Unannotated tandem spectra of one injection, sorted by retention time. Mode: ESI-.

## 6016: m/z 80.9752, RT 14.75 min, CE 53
BEGIN PEAKS
58.6601;100.0
END PEAKS

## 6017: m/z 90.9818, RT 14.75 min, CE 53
BEGIN PEAKS
58.8674;85.4
70.5390;88.2
80.7893;88.2
86.1689;100.0
END PEAKS

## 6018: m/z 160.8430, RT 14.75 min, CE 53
BEGIN PEAKS
61.9881;42.7
91.9907;45.5
118.8881;31.5
160.8434;100.0
END PEAKS

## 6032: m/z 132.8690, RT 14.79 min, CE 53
BEGIN PEAKS
59.0141;3.9
68.9958;47.9
91.9894;6.7
91.9946;5.9
132.8692;100.0
END PEAKS

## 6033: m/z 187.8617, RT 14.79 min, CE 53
BEGIN PEAKS
61.9883;100.0
91.9896;6.2
141.8698;45.4
159.8801;32.5
END PEAKS

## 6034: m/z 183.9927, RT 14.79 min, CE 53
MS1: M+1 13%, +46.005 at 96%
BEGIN PEAKS
68.9959;100.0
69.9993;52.9
112.9869;8.6
113.9904;29.0
121.0151;7.3
END PEAKS

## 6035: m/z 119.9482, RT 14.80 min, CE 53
BEGIN PEAKS
54.3181;4.0
61.9884;100.0
68.4277;5.2
69.8927;4.2
82.4279;5.3
91.9904;5.9
END PEAKS

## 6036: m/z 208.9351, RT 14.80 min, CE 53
BEGIN PEAKS
54.0149;41.8
64.9394;47.6
68.9957;100.0
91.9926;66.6
97.0949;49.3
119.0816;49.5
154.9491;89.5
166.9022;57.1
END PEAKS

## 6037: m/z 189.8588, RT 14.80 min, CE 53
BEGIN PEAKS
61.9883;100.0
91.9887;17.0
91.9942;11.1
101.9532;13.6
143.8664;46.5
147.9584;7.9
161.8772;29.5
189.8585;9.2
END PEAKS

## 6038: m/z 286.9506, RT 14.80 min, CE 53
BEGIN PEAKS
53.0074;8.0
68.9958;100.0
112.9874;12.7
119.0467;9.6
214.9162;41.8
232.9255;11.6
END PEAKS

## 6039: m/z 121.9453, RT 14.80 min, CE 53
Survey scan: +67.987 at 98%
BEGIN PEAKS
61.9884;100.0
66.0349;19.6
86.8807;14.1
91.9886;17.9
91.9934;23.0
94.0306;26.6
END PEAKS

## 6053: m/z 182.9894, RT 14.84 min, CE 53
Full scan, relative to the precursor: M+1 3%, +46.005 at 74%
BEGIN PEAKS
68.9959;100.0
112.9871;26.3
END PEAKS

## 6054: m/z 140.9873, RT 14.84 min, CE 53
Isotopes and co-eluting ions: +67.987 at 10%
BEGIN PEAKS
62.5914;71.1
66.3968;83.1
72.8184;74.3
74.4842;72.9
75.1420;83.3
76.9705;100.0
87.4182;79.4
91.3231;76.9
103.1974;85.2
112.2716;83.3
END PEAKS

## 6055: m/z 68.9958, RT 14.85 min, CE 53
BEGIN PEAKS
69.0095;100.0
END PEAKS

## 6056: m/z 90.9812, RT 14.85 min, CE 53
BEGIN PEAKS
83.9603;100.0
END PEAKS

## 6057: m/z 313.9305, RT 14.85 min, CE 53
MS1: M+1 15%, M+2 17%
BEGIN PEAKS
61.9883;100.0
74.0355;2.8
91.9938;3.4
234.9392;3.2
END PEAKS

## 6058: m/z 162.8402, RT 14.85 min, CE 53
BEGIN PEAKS
61.9883;100.0
81.0656;25.1
91.9913;32.1
118.9940;38.9
162.8412;83.4
END PEAKS

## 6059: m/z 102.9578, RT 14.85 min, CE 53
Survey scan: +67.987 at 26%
BEGIN PEAKS
51.9027;43.8
59.0137;61.2
61.9883;100.0
73.0441;48.9
91.9926;69.5
END PEAKS

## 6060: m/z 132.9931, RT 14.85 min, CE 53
BEGIN PEAKS
68.9958;100.0
91.9934;27.5
112.9869;19.6
END PEAKS

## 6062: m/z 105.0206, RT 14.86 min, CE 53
BEGIN PEAKS
50.0389;9.5
50.3445;9.5
59.0138;100.0
62.6646;9.2
68.4009;13.5
91.8935;12.1
END PEAKS

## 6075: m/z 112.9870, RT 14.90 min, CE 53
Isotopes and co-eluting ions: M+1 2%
BEGIN PEAKS
68.9959;100.0
112.9872;3.3
END PEAKS

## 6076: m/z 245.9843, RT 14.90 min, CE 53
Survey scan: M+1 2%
BEGIN PEAKS
61.9882;100.0
68.9957;1.4
END PEAKS

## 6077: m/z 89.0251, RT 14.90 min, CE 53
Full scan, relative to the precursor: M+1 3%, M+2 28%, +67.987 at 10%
BEGIN PEAKS
53.1811;4.1
54.9387;3.9
71.0142;6.2
78.6119;4.0
79.3994;5.6
82.6988;4.3
82.7480;4.1
89.0251;100.0
END PEAKS

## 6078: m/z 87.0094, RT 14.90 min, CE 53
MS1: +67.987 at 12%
BEGIN PEAKS
50.4675;58.3
52.3502;55.8
55.5514;46.8
68.5472;47.6
69.1809;58.3
75.0348;54.5
77.3054;54.2
83.1846;60.9
87.0094;100.0
END PEAKS

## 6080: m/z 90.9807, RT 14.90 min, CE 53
BEGIN PEAKS
54.2825;83.0
63.3968;100.0
66.5551;87.4
END PEAKS

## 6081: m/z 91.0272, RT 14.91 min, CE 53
BEGIN PEAKS
53.9354;94.8
55.9566;76.9
61.9485;77.3
61.9997;96.3
62.0260;85.4
63.0361;87.3
63.9830;72.3
67.0483;98.9
69.0174;100.0
77.0866;78.2
78.9180;92.1
86.0667;97.8
86.9689;91.7
END PEAKS

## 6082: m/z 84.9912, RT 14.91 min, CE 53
BEGIN PEAKS
74.2406;27.1
74.6686;24.2
83.4888;28.7
84.9912;100.0
END PEAKS

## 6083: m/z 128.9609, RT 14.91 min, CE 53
BEGIN PEAKS
55.3857;9.6
61.7303;9.5
68.9913;10.3
82.6199;11.9
84.9438;100.0
88.3090;14.0
99.6200;11.7
END PEAKS

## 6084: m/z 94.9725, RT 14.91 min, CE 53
BEGIN PEAKS
51.5402;100.0
53.3811;87.1
56.7918;97.3
END PEAKS

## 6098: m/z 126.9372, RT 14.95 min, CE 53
BEGIN PEAKS
82.9466;100.0
91.9913;6.7
107.8465;6.4
END PEAKS

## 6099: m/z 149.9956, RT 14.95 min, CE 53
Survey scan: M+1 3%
BEGIN PEAKS
53.8930;75.5
57.0738;59.3
116.9363;73.0
149.9962;100.0
END PEAKS

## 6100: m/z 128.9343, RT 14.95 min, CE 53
BEGIN PEAKS
65.8910;10.1
84.9436;100.0
91.9899;18.2
91.9948;10.4
END PEAKS

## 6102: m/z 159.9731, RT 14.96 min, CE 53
BEGIN PEAKS
61.9883;100.0
85.9509;3.1
91.9882;5.3
91.9934;8.1
END PEAKS

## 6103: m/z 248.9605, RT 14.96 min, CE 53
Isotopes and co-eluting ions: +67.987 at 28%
BEGIN PEAKS
91.9928;100.0
92.9208;81.9
99.9272;80.3
169.0733;65.1
176.9329;66.1
END PEAKS

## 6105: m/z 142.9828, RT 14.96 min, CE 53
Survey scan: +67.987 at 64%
BEGIN PEAKS
56.7795;38.2
57.4998;45.0
58.2159;38.5
78.9663;41.0
83.4049;40.4
91.9904;100.0
99.7192;43.4
END PEAKS

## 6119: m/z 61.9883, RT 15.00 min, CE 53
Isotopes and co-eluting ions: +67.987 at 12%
BEGIN PEAKS
61.9883;100.0
END PEAKS

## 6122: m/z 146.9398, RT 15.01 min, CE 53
BEGIN PEAKS
61.9883;100.0
END PEAKS

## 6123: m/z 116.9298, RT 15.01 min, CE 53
BEGIN PEAKS
89.8643;12.9
91.9903;39.5
99.9268;100.0
116.9301;39.0
END PEAKS

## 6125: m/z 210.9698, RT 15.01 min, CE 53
BEGIN PEAKS
53.1517;11.6
68.9958;100.0
68.9990;13.8
81.1807;15.5
85.4959;16.8
91.9917;33.6
203.3139;18.0
END PEAKS

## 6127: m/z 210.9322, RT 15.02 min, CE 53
BEGIN PEAKS
68.9958;100.0
91.9880;16.3
91.9930;15.3
97.8888;11.8
124.8519;12.9
END PEAKS

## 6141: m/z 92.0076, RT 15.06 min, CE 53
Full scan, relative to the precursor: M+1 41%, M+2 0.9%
BEGIN PEAKS
55.8439;95.2
69.4245;100.0
END PEAKS

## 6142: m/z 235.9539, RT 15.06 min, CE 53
BEGIN PEAKS
61.9883;100.0
91.9920;1.3
END PEAKS

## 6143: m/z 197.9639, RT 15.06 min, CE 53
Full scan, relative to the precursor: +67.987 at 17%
BEGIN PEAKS
57.3850;3.1
61.7464;3.2
61.9884;100.0
62.6200;2.9
68.9959;22.1
70.4298;3.2
71.6366;3.3
75.8667;3.5
84.3498;3.0
103.7703;3.1
103.9779;3.8
113.3032;3.3
END PEAKS

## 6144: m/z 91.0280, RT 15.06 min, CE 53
BEGIN PEAKS
61.8240;93.5
66.7051;87.5
66.7786;100.0
END PEAKS

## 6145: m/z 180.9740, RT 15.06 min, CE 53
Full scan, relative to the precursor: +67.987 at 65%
BEGIN PEAKS
59.0146;44.5
70.9086;40.8
83.0256;51.2
92.9208;100.0
END PEAKS

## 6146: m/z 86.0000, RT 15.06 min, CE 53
BEGIN PEAKS
52.0007;15.2
54.1163;18.3
60.3964;18.2
66.2295;20.7
80.6194;18.2
82.0126;17.3
86.0003;100.0
END PEAKS

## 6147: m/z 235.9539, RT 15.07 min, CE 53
BEGIN PEAKS
61.9883;100.0
63.9926;6.4
91.9901;5.7
113.8503;5.8
END PEAKS

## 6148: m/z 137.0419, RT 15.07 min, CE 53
BEGIN PEAKS
91.9918;45.9
92.0487;50.9
93.0355;100.0
END PEAKS

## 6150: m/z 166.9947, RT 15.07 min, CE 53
BEGIN PEAKS
61.9031;27.7
68.9959;100.0
91.9931;27.6
106.0669;30.4
122.1647;30.1
END PEAKS

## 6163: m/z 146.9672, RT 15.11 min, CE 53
BEGIN PEAKS
61.9884;100.0
END PEAKS

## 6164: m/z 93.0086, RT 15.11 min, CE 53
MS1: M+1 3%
BEGIN PEAKS
65.0145;78.9
65.9986;80.4
93.0103;100.0
END PEAKS

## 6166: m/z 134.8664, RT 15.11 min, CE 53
BEGIN PEAKS
51.2515;3.6
53.3999;3.5
57.3849;5.2
60.5319;4.2
81.2444;4.7
112.2837;5.0
134.8669;100.0
END PEAKS

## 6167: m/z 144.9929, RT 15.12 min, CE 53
BEGIN PEAKS
80.9962;100.0
98.9728;50.1
END PEAKS

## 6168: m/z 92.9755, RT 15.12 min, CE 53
BEGIN PEAKS
64.0069;87.6
65.0146;88.7
65.9986;100.0
END PEAKS

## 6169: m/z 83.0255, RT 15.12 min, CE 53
BEGIN PEAKS
52.0135;6.7
83.0257;100.0
END PEAKS

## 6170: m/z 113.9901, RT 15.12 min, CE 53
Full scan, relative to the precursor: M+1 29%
BEGIN PEAKS
68.9959;76.4
69.9994;100.0
79.1030;24.5
91.9893;48.6
95.8658;31.3
END PEAKS

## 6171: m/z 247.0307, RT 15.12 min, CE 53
BEGIN PEAKS
61.9886;81.6
64.9529;100.0
77.0115;82.4
91.9887;28.0
91.9944;28.5
END PEAKS

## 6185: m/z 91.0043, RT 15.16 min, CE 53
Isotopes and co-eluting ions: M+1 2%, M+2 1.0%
BEGIN PEAKS
57.2718;86.5
60.0318;95.2
70.1623;100.0
75.5565;89.3
77.4985;93.1
85.8262;97.5
END PEAKS

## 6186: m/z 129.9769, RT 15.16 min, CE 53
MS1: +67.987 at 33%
BEGIN PEAKS
54.7181;1.7
56.5947;1.7
61.9884;100.0
68.1554;1.6
69.9599;1.7
89.8565;1.6
124.3054;2.3
END PEAKS

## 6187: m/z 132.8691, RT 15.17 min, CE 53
BEGIN PEAKS
50.5414;5.3
60.0930;4.6
60.5186;4.0
68.9959;47.7
74.6711;5.0
80.5163;5.1
89.6970;4.9
101.2492;5.5
121.7040;4.9
132.8693;100.0
END PEAKS

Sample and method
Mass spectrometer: Thermo Q Exactive Orbitrap
This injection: run type: blank
Dataset: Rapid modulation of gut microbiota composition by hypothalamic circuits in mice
